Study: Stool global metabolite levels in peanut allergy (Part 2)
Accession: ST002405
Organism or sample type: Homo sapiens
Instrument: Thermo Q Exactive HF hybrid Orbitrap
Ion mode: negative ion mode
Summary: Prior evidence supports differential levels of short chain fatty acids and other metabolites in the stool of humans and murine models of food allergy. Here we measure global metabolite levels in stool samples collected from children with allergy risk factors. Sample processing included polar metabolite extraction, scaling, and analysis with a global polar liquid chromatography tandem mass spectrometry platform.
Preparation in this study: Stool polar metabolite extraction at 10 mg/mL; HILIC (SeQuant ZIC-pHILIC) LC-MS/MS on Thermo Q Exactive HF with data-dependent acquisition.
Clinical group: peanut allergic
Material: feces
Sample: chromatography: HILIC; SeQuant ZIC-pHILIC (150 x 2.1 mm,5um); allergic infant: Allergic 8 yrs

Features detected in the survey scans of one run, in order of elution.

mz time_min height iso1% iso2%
96.9764 22.99 4.2e4 - -
91.0388 23.01 7.2e4 - -
129.0549 23.01 4.5e4 - -
98.0237 23.01 3.9e4 - -
75.0076 23.01 3.5e4 - -
174.9855 23.05 4.2e4 - -
89.0082 23.07 7.4e4 - -
91.0388 23.07 6.0e4 - -
105.9350 23.07 4.2e4 - -
94.9627 23.07 3.8e4 - -
134.9604 23.09 9.2e4 - -
121.0286 23.16 1.5e5 - -
89.0383 23.16 7.5e4 - -
111.0191 23.16 4.6e4 - -
75.0075 23.16 3.7e4 - -
128.0345 23.16 3.5e4 - -
76.9902 23.18 4.7e4 - -
93.0178 23.18 4.0e4 - -
92.0333 23.20 3.8e4 - -
89.0085 23.23 6.5e4 - -
94.9629 23.25 3.6e4 - -
176.0711 23.27 4.0e4 - -
105.9350 23.29 3.6e4 - -
89.0382 23.31 7.2e4 - -
116.9277 23.31 4.8e4 - -
222.9145 23.33 1.0e5 - -
93.0002 23.40 6.8e4 - -
96.9763 23.40 3.3e4 - -
256.9108 23.42 4.1e4 - -
174.9854 23.42 3.9e4 - -
116.9276 23.42 3.8e4 - -
262.9073 23.42 3.7e4 - -
75.0076 23.42 3.6e4 - -
96.9763 23.49 4.1e4 - -
98.9657 23.49 3.6e4 - -
89.0384 23.51 7.6e4 - -
101.0234 23.53 4.3e4 - -
111.0191 23.53 3.9e4 - -
128.0346 23.57 3.7e4 - -
89.0383 23.62 7.2e4 - -
96.9763 23.66 3.5e4 - -
122.9667 23.72 1.3e5 - -
88.0394 23.72 8.5e4 - -
93.0178 23.75 3.6e4 - -
94.9626 23.75 3.4e4 - -
134.9604 23.77 8.2e4 - -
98.9658 23.77 3.6e4 - -
280.9053 23.77 3.5e4 - -
96.9590 23.81 3.9e4 - -
89.0080 23.83 7.9e4 - -
96.9763 23.83 3.4e4 - -
111.0191 23.87 4.4e4 - -
101.0233 23.87 4.3e4 - -
91.0388 23.90 6.7e4 - -
75.9934 23.90 4.7e4 - -
88.0393 23.92 7.9e4 - -
89.0384 23.92 7.8e4 - -
92.0333 23.92 3.3e4 - -
94.9631 23.98 3.5e4 - -
130.0866 24.02 1.5e5 - -
227.9153 24.02 4.5e4 - -
105.9350 24.04 4.1e4 - -
111.0191 24.07 4.4e4 - -
128.0346 24.07 3.7e4 - -
75.0075 24.07 3.6e4 - -
89.0386 24.09 7.9e4 - -
134.9604 24.13 8.5e4 - -
105.9351 24.13 3.5e4 - -
92.0334 24.13 3.4e4 - -
143.1070 24.17 1.5e5 7 -
288.8865 24.17 3.7e4 - -
116.9276 24.20 3.9e4 - -
96.9591 24.20 3.6e4 - -
96.9764 24.22 3.7e4 - -
89.0082 24.24 8.1e4 - -
88.0394 24.24 8.0e4 - -
92.0205 24.24 7.1e4 - -
89.0388 24.26 5.9e4 - -
75.0076 24.26 3.5e4 - -
94.9627 24.26 3.5e4 - -
174.9854 24.28 4.7e4 - -
116.9277 24.28 4.6e4 - -
89.0381 24.31 7.1e4 - -
94.9632 24.35 3.4e4 - -
111.0191 24.37 4.2e4 - -
239.9228 24.37 3.5e4 34 -
94.9964 24.37 3.3e4 - -
89.0386 24.39 7.8e4 - -
93.0178 24.41 4.2e4 - -
128.0345 24.48 3.7e4 - -
129.0550 24.50 5.6e4 - -
96.9763 24.50 3.6e4 - -
92.0333 24.50 3.3e4 - -
89.0079 24.52 7.9e4 - -
89.0382 24.52 7.5e4 - -
76.9902 24.57 4.8e4 - -
101.0234 24.59 5.4e4 - -
116.9276 24.59 4.2e4 - -
111.0191 24.59 4.2e4 - -
89.0385 24.61 8.2e4 - -
